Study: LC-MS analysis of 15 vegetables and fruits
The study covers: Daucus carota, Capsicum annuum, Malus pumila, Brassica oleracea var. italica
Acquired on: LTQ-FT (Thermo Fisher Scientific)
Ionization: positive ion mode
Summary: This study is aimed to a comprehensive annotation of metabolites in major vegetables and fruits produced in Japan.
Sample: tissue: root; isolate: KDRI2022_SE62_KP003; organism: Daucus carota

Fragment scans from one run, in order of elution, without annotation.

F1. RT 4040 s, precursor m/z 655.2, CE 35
strong (>30%): 636.7 378.2 517.5 655.0
medium (5-30%): 325.1 516.2 597.6 433.3 595.8 610.9 568.0 429.2 267.2 490.2

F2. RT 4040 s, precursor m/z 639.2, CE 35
strong (>30%): 621.2 483.2 501.1
medium (5-30%): 609.3 471.2 468.3 620.5 347.3 363.2 469.2 569.4
weak (<5%): 211.0 377.4

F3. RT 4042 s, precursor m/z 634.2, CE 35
strong (>30%): 461.0 323.1
weak (<5%): 291.1

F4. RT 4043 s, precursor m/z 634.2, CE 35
strong (>30%): 462.1 461.0
medium (5-30%): 323.1 324.3 555.0

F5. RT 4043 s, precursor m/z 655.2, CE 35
strong (>30%): 378.2 636.9 377.3 379.4
medium (5-30%): 369.1 419.0 637.6 405.4 483.3 381.2 515.2 324.4 455.4 409.5

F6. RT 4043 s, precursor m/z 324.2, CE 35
strong (>30%): 268.1
medium (5-30%): 292.1

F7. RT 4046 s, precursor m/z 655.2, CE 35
strong (>30%): 378.3 377.3 507.4 383.3 636.6 619.3 595.6 638.9 351.1 271.6 610.3 447.4 505.3 631.3

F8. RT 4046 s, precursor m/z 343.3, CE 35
strong (>30%): 325.2

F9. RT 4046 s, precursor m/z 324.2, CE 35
strong (>30%): 268.1
weak (<5%): 292.1

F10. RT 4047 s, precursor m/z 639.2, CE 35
strong (>30%): 501.1 621.2 483.3
medium (5-30%): 609.5 620.3 481.3 469.4 342.2 466.2 610.3 349.1 553.2
weak (<5%): 551.0 359.1

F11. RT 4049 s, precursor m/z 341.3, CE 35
strong (>30%): 325.2

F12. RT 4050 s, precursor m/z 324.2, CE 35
strong (>30%): 268.1

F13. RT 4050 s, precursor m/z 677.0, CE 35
strong (>30%): 658.6 471.5 659.5 472.9 369.2 508.3 641.3 406.4 519.2 640.3 566.7 307.2 189.2 237.3

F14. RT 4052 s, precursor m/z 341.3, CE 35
strong (>30%): 325.2
weak (<5%): 307.2

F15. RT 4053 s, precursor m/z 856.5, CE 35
strong (>30%): 810.3 701.1 619.0 497.5 758.2 525.7 274.3 485.1
medium (5-30%): 743.4 824.3 345.1 837.7 622.5 655.2

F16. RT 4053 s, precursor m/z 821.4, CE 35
strong (>30%): 479.2 443.5 497.4 352.9 377.3 253.2 419.2 285.2 787.6 721.6 321.3 369.3 461.4 425.6

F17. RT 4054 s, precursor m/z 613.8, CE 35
strong (>30%): 595.3 596.4 553.9 570.2 550.1 455.2 285.1 499.4
medium (5-30%): 577.7 597.2 524.6 581.5 529.0 355.5

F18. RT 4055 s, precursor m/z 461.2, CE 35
strong (>30%): 323.2
medium (5-30%): 291.2

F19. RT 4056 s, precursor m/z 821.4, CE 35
strong (>30%): 803.2 479.3 345.0 377.4 337.3 641.2 497.4 449.2 335.4 461.5 353.4 758.1 773.2
medium (5-30%): 474.0

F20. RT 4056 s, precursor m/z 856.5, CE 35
strong (>30%): 791.9 461.6 359.3 497.5 397.3 405.5 673.3 675.9 371.4 331.1 376.1 780.1 423.1 631.0

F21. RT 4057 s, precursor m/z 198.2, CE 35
strong (>30%): 96.9 82.9 107.0 121.0 95.0 80.9 68.8 111.0 114.0 92.9 180.0
medium (5-30%): 100.1 127.9 85.9

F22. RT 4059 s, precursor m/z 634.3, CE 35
strong (>30%): 505.3 359.2
medium (5-30%): 402.1 461.0 488.3 559.5 385.2 209.1 616.7 323.1 558.7 313.1
weak (<5%): 251.1 274.1

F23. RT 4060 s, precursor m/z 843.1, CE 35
strong (>30%): 766.2 702.6 437.2 528.5 826.2 788.0 414.4 517.7 631.8 455.1 513.3
medium (5-30%): 762.0 825.1 819.8

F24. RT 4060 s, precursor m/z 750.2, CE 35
strong (>30%): 663.0 712.2 369.1 523.3 577.5 613.2 340.1 518.5 667.3 695.8 687.0 707.0 592.7 644.3

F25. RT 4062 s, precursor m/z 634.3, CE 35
strong (>30%): 505.3 359.2
medium (5-30%): 402.1 209.0 488.2 559.4 461.0 385.3 274.1 616.3 413.4

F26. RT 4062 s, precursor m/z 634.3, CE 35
strong (>30%): 506.2 360.2 359.2 505.3
medium (5-30%): 560.4 403.3 210.1 489.4 402.1 209.1 207.3 617.2 386.3 274.1

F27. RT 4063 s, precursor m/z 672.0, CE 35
strong (>30%): 652.9 654.2 571.2 612.4 409.1
medium (5-30%): 483.5 355.1 439.2 441.4 623.5 651.6 611.4 518.3 232.1

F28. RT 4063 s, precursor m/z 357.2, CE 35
strong (>30%): 339.2
medium (5-30%): 321.2

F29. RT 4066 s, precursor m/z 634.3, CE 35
strong (>30%): 505.3 359.2
medium (5-30%): 402.1 488.3 559.3 385.4 209.1
weak (<5%): 274.1 313.0

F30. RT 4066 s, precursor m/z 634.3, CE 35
strong (>30%): 506.2 360.3 505.3 359.2
medium (5-30%): 489.2 560.4 403.1 617.4 488.5 402.2 313.1 210.1 414.2 209.0

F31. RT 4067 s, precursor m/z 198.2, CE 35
strong (>30%): 82.9 96.9 121.0 106.9 68.9 92.9 94.9 180.0 80.9 113.9 128.0 110.9 99.9 125.0

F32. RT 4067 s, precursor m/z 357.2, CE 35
strong (>30%): 339.2
medium (5-30%): 321.2

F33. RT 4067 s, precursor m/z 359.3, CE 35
strong (>30%): 341.1
medium (5-30%): 323.3 251.1 313.0
weak (<5%): 317.6

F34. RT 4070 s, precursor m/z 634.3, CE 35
strong (>30%): 506.2 360.2 505.2 359.1
medium (5-30%): 403.3 560.0 402.4 210.0 489.3 386.3 313.2 192.9 208.5 209.1

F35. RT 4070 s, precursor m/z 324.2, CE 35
strong (>30%): 268.1

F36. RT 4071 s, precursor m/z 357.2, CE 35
strong (>30%): 339.3
medium (5-30%): 321.3

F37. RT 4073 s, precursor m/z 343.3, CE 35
strong (>30%): 325.2

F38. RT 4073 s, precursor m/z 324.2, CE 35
strong (>30%): 268.1

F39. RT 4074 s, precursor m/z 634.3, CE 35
strong (>30%): 360.2 506.2 359.2 403.2
medium (5-30%): 505.3 437.8 617.2 386.2 560.3 489.4 209.0 402.1 413.3 603.7

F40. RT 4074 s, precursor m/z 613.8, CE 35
strong (>30%): 596.0 551.3 439.3 341.0 594.8 494.3 467.6 407.5 465.3 426.4 579.1 581.4 423.2 539.4

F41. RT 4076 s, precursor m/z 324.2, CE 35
strong (>30%): 268.1

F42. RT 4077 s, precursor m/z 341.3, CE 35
strong (>30%): 325.2

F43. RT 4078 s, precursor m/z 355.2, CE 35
strong (>30%): 337.3
medium (5-30%): 313.9 313.2
weak (<5%): 331.6 261.0

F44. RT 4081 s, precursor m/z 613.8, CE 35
strong (>30%): 595.3
medium (5-30%): 521.2 594.6 268.6 287.1 363.1 368.9 483.1 577.2 295.5 385.1 596.5 553.4 425.0

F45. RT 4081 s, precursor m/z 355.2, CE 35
strong (>30%): 337.3
medium (5-30%): 313.7 319.2
weak (<5%): 331.5

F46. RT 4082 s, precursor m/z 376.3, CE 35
strong (>30%): 359.0 340.4 358.2 313.0 341.2 330.4
medium (5-30%): 270.6 315.1 137.0 331.9 227.1 308.4 177.1 334.4

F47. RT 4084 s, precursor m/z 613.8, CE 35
strong (>30%): 596.4 578.2 365.1 554.2 595.2 553.2 571.5 252.9 408.9 565.6 590.6 403.0 283.3 523.3

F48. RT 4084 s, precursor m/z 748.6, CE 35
strong (>30%): 731.5 712.0 659.5 631.2 713.1 648.6
medium (5-30%): 730.7 400.3 594.4 716.6 574.0 419.2 650.5 449.1

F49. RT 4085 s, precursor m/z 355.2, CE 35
strong (>30%): 337.2
medium (5-30%): 313.7 319.2
weak (<5%): 163.0 323.2

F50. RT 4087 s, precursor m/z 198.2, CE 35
strong (>30%): 96.9 82.9 94.9 120.9 106.9 68.8 93.0 80.9 99.9 110.9 114.0 180.1 128.1
medium (5-30%): 78.9

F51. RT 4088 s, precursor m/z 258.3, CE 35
strong (>30%): 240.2

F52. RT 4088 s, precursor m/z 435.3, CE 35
strong (>30%): 417.1 337.4
medium (5-30%): 360.9 263.2 377.2 426.4 389.4 245.1 375.2 335.5 418.4 270.9 160.1 399.1

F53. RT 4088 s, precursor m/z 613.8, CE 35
strong (>30%): 595.4 539.3
medium (5-30%): 553.4 448.5 544.6 531.3 581.2 567.0 576.0 365.4 511.1 572.4 551.4 578.6

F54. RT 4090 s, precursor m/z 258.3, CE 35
strong (>30%): 240.2

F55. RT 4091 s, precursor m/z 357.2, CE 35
strong (>30%): 339.2
medium (5-30%): 321.3

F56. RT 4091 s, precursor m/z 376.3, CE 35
strong (>30%): 359.3 341.1 358.5 313.2 330.1 327.0
medium (5-30%): 331.0 297.2 333.9 153.0 241.2 357.8 335.1 156.7

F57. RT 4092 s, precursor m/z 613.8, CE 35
strong (>30%): 596.3 577.3 539.4 474.8 307.0 443.3 480.9 595.1 569.1 411.3 297.2 298.9 393.1
medium (5-30%): 439.4

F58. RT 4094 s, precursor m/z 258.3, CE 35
strong (>30%): 240.2

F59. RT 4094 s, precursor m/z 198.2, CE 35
strong (>30%): 96.9 82.9 121.0 68.9 80.9 94.9 107.0 180.0 110.8 92.9 128.0 99.9 114.0
medium (5-30%): 85.9

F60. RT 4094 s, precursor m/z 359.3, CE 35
strong (>30%): 341.3
medium (5-30%): 323.3 251.2 247.2 313.1
